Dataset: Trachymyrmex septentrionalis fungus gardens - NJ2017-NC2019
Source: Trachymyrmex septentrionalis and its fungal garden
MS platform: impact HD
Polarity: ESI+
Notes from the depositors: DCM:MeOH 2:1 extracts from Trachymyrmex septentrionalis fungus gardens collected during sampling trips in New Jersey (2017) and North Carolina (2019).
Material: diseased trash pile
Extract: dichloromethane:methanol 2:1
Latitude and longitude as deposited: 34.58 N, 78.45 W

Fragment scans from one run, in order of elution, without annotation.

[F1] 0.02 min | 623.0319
**over 70%** 540.0046, 623.0316
**30 to 70%** 477.9864
**10 to 30%** 393.9643, 413.9719, 415.9660, 455.9832, 475.9908, 558.0150
**up to 10%** 289.9313, 331.9449, 351.9505, 457.9798, 541.0055

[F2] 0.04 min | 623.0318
**over 70%** 540.0039, 623.0317
**30 to 70%** 477.9862, 558.0146
**10 to 30%** 331.9438, 393.9645, 413.9711, 455.9841, 475.9905, 541.0054
**up to 10%** 289.9330, 351.9517, 415.9668, 457.9772

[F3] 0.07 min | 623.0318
**over 70%** 540.0035, 623.0315
**30 to 70%** 477.9847
**10 to 30%** 331.9460, 393.9641, 413.9705, 415.9665, 455.9824, 475.9898, 558.0154
**up to 10%** 289.9319, 351.9538, 457.9792, 541.0078

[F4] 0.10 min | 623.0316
**over 70%** 540.0043, 623.0313
**30 to 70%** 477.9854
**10 to 30%** 393.9637, 413.9709, 415.9673, 455.9832, 475.9898, 558.0143
**up to 10%** 289.9301, 331.9444, 351.9516, 457.9784, 541.0075

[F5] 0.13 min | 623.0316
**over 70%** 540.0037, 623.0317
**30 to 70%** 477.9856
**10 to 30%** 393.9641, 413.9700, 415.9664, 455.9829, 475.9900, 558.0148
**up to 10%** 289.9310, 331.9438, 351.9520, 457.9782, 541.0066

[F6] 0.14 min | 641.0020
**over 70%** 602.0170
**10 to 30%** 622.0264

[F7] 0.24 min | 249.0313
**over 70%** 118.0603
**30 to 70%** 118.9930, 142.9955, 146.9912
**10 to 30%** 82.9667, 98.9551, 100.9798, 128.9790, 136.0365, 137.0039, 138.9983, 157.0133, 161.0072, 205.0361

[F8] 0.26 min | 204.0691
**over 70%** 138.0311
**30 to 70%** 96.0153, 144.0429
**10 to 30%** 84.0136, 84.9977, 96.9996, 98.0310, 109.0007, 118.0602, 126.0298
**up to 10%** 81.0028, 84.0500, 99.0150, 114.0288

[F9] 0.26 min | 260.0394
**over 70%** 124.9746
**30 to 70%** 104.0791, 184.0541
**10 to 30%** 86.0660, 98.9559, 149.0487, 166.0414, 167.0613
**up to 10%** 84.0497, 118.0603, 121.0510, 130.0257, 181.0771, 258.0952

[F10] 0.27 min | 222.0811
**over 70%** 138.0311
**30 to 70%** 144.0425
**10 to 30%** 84.0136, 96.0152, 98.0312, 126.0304
**up to 10%** 80.0181, 81.0025, 96.9995, 104.0798, 108.0169, 109.0010, 136.0371, 139.0347

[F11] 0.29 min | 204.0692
**over 70%** 138.0311
**30 to 70%** 96.0152, 144.0424
**10 to 30%** 84.0140, 84.9981, 96.9993, 98.0312, 109.0005, 126.0301
**up to 10%** 81.0027, 102.0640, 108.0173, 127.0145, 139.0330

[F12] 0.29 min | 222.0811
**over 70%** 138.0312
**30 to 70%** 144.0430
**10 to 30%** 84.0135, 96.0153, 98.0316, 109.0011, 126.0295
**up to 10%** 96.9995, 108.0175, 110.0329, 114.0274, 127.0130, 139.0383, 145.0442

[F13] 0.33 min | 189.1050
**over 70%** 84.0498
**10 to 30%** 70.0329, 72.0475, 116.0448
**up to 10%** 82.0330, 84.0118, 85.0538, 95.0309, 96.0530, 104.0784, 114.0285, 142.0629, 144.0779, 156.0560

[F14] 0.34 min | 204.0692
**over 70%** 84.9978
**30 to 70%** 96.0152, 102.0638, 138.0314
**10 to 30%** 84.0122, 84.0500, 96.0502, 98.0309, 99.0146, 126.0297, 128.0450, 142.0632, 144.0426, 144.0782

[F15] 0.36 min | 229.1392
**over 70%** 142.0628, 229.1388
**10 to 30%** 70.0323, 84.0498
**up to 10%** 96.0520, 96.9994, 98.0304, 114.0293, 114.0642, 116.0437, 124.0497, 135.0689, 137.0852, 165.0826

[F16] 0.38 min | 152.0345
**over 70%** 135.0058
**30 to 70%** 110.0076
**10 to 30%** 136.0081, 152.0338
**up to 10%** 82.0085, 92.9790, 107.0083, 128.0209, 134.0218

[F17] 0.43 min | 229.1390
**over 70%** 142.0628, 229.1389
**10 to 30%** 70.0317, 151.1011
**up to 10%** 96.0506, 114.0284, 114.0652, 116.0437, 124.0498, 126.0658, 137.0835, 143.0654, 152.1047, 211.1267

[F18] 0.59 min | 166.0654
**over 70%** 103.0263, 120.0549
**10 to 30%** 91.0244, 121.0578
**up to 10%** 77.0063, 79.0226, 93.0406, 95.0201, 102.0184, 104.0292, 105.0175, 107.0217, 119.0460

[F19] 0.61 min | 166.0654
**over 70%** 103.0259, 120.0551
**10 to 30%** 84.9288, 91.0250
**up to 10%** 77.0074, 79.0223, 92.0262, 93.0408, 95.0184, 102.0173, 104.0303, 118.0400, 121.0591, 136.0403

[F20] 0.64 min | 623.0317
**over 70%** 540.0042, 623.0316
**30 to 70%** 477.9851
**10 to 30%** 331.9438, 393.9633, 413.9705, 415.9666, 455.9820, 475.9897, 541.0076, 558.0147
**up to 10%** 289.9317, 351.9513, 457.9773

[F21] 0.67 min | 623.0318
**over 70%** 540.0043, 623.0315
**30 to 70%** 477.9855
**10 to 30%** 331.9444, 393.9646, 413.9714, 415.9662, 455.9834, 475.9900, 541.0067, 558.0159
**up to 10%** 289.9312, 351.9511, 457.9799

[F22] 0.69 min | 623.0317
**over 70%** 540.0038, 623.0317
**30 to 70%** 477.9854, 558.0155
**10 to 30%** 331.9442, 393.9632, 413.9700, 415.9660, 455.9836, 475.9901
**up to 10%** 289.9325, 351.9496, 457.9784, 541.0069

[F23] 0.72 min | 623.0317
**over 70%** 540.0043, 623.0319
**30 to 70%** 477.9851, 558.0157
**10 to 30%** 331.9459, 393.9645, 413.9714, 415.9672, 455.9832, 475.9896, 541.0067
**up to 10%** 289.9317, 351.9514, 457.9790

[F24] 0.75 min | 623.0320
**over 70%** 540.0039, 623.0317
**30 to 70%** 477.9858
**10 to 30%** 331.9434, 393.9637, 413.9695, 415.9658, 455.9833, 475.9902, 558.0154
**up to 10%** 289.9307, 351.9514, 457.9795, 541.0079

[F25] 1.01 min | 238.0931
**over 70%** 132.0559
**30 to 70%** 105.0420, 120.0547, 192.0833
**10 to 30%** 103.0259, 117.0310, 121.0593, 130.0410
**up to 10%** 119.0455, 124.0553, 133.0600, 146.0391, 166.0669, 174.0327

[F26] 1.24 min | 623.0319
**over 70%** 540.0038, 623.0320
**30 to 70%** 477.9860, 558.0159
**10 to 30%** 331.9442, 393.9644, 413.9709, 415.9675, 455.9827, 475.9900, 541.0041
**up to 10%** 289.9319, 351.9520, 457.9786

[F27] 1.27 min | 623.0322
**over 70%** 540.0040, 623.0320
**30 to 70%** 477.9851, 558.0153
**10 to 30%** 331.9444, 393.9644, 413.9709, 415.9669, 455.9835, 475.9900, 541.0054
**up to 10%** 289.9316, 351.9514, 457.9810

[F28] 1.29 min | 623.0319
**over 70%** 540.0045, 623.0321
**30 to 70%** 477.9863, 558.0156
**10 to 30%** 331.9442, 351.9515, 393.9641, 413.9716, 415.9680, 455.9828, 475.9896, 541.0069
**up to 10%** 289.9312, 457.9793

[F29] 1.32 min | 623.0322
**over 70%** 540.0042, 623.0313
**30 to 70%** 477.9855, 558.0153
**10 to 30%** 331.9446, 393.9643, 413.9715, 415.9664, 455.9833, 475.9912
**up to 10%** 289.9316, 351.9522, 457.9778, 541.0070

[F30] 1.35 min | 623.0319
**over 70%** 540.0038, 623.0314
**30 to 70%** 477.9859
**10 to 30%** 331.9447, 393.9640, 413.9712, 415.9662, 455.9836, 475.9895, 541.0059, 558.0151
**up to 10%** 289.9315, 351.9525, 457.9792
